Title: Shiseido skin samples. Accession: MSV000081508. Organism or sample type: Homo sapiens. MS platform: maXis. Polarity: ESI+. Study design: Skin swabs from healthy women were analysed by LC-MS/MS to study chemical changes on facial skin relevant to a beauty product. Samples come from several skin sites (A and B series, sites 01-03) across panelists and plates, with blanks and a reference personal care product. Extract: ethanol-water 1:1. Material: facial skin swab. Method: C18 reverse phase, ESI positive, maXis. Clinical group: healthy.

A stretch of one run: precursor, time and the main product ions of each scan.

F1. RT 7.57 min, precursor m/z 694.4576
[694.447,999]
[692.951,39]
[692.598,30]
[692.483,33]
[691.966,88]
[691.493,108]
[670.888,45]
[389.858,42]
[363.230,32]
[349.177,38]
[337.165,29]
[311.300,32]
[283.266,77]
[276.155,40]
[139.015,34]
[133.088,31]
[97.108,35]
[89.060,39]

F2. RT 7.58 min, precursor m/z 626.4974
[626.489,732]
[623.563,236]
[617.437,232]
[610.458,179]
[609.471,307]
[578.840,225]
[540.797,186]
[434.312,259]
[422.838,228]
[377.215,175]
[347.162,190]
[303.154,214]
[283.269,999]
[218.202,225]
[177.119,232]
[169.198,177]
[133.087,267]
[89.058,272]

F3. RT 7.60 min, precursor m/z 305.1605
[305.157,999]
[303.195,71]
[294.236,46]
[289.151,89]
[274.957,21]
[257.245,43]
[255.181,74]

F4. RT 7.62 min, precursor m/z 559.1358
[559.133,999]
[557.402,214]
[557.334,84]
[556.351,41]
[541.378,50]
[519.518,49]
[494.820,41]
[415.348,51]
[393.220,45]
[377.216,42]
[335.205,45]
[319.188,52]
[310.328,63]
[302.216,58]
[301.218,43]
[277.098,66]
[107.087,82]
[81.069,67]

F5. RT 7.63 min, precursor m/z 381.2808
[381.277,999]
[379.191,12]
[343.345,14]
[329.018,5]
[325.939,14]
[322.310,11]
[263.081,17]
[247.204,9]
[214.269,12]
[214.253,20]
[207.030,6]

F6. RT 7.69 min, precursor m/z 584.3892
[584.381,999]
[581.363,118]
[539.430,70]
[523.387,83]
[504.802,118]
[499.931,105]
[493.479,82]
[490.817,96]
[449.269,81]
[441.313,98]
[439.761,93]
[427.358,81]
[418.096,86]
[333.210,110]
[333.183,90]
[257.139,92]
[179.103,92]
[97.071,132]

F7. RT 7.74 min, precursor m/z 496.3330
[496.329,999]
[494.336,74]
[493.836,67]
[493.359,50]
[493.313,71]
[485.338,80]
[482.835,57]
[481.351,97]
[461.189,73]
[426.830,50]
[414.250,84]
[389.384,59]
[358.239,64]
[339.212,70]
[209.085,81]
[201.093,68]
[194.908,64]
[191.144,61]

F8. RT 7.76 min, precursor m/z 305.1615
[305.157,999]
[303.197,43]
[251.889,76]

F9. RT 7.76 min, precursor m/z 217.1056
[217.106,999]
[192.988,131]
[192.075,152]

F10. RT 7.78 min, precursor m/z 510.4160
[510.411,999]
[508.870,111]
[508.589,68]
[507.996,123]
[507.496,139]
[428.257,72]
[424.313,115]
[403.267,69]
[391.350,89]
[376.844,97]
[369.291,86]
[342.169,128]
[289.088,80]
[271.175,136]
[228.162,94]
[224.084,97]
[101.097,122]
[90.978,123]

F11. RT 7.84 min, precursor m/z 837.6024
[833.695,940]
[816.622,979]
[776.740,637]
[744.437,999]
[710.747,833]
[702.387,656]
[668.711,725]
[654.864,666]
[648.489,519]
[577.425,559]
[437.244,597]
[436.858,559]
[423.321,705]
[339.343,872]
[313.268,852]
[311.293,647]
[309.269,686]
[137.052,774]

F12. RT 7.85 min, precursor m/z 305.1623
[299.198,999]
[263.231,703]
[234.883,582]
